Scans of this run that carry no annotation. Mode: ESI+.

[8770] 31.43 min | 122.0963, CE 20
```text
pic 122.0959 / 1000
```

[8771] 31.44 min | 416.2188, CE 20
```text
pic 119.0860 / 1000
```

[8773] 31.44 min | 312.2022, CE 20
```text
pic 91.0539 / 1000
pic 149.0235 / 340
```

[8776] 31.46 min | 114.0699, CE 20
```text
pic 70.0651 / 1000
pic 114.0668 / 708
```

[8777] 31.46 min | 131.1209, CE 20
```text
pic 86.0962 / 1000
```

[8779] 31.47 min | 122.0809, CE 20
```text
pic 122.0968 / 1000
```

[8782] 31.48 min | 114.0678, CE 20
```text
pic 70.0655 / 465
pic 114.0667 / 1000
```

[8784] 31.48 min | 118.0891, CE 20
```text
pic 72.0807 / 1000
```

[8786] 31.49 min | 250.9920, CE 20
```text
pic 196.9660 / 635
pic 223.9765 / 931
pic 241.9879 / 1000
```

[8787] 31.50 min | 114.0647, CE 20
```text
pic 70.0652 / 1000
pic 114.0669 / 878
```

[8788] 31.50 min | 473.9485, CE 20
```text
pic 464.9601 / 1000
```

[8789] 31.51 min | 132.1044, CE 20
```text
pic 86.0964 / 1000
```

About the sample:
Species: Homo sapiens
MS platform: Bruker Impact II QqTOF
Preparation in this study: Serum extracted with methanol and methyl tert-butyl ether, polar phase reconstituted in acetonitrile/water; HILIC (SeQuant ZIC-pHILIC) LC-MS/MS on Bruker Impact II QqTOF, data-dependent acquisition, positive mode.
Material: serum
Method: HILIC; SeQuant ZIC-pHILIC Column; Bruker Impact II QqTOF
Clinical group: compensated NAFLD-related cirrhosis
Sample: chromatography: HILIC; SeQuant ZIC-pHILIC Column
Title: Cirrhosis-related metabolomics study
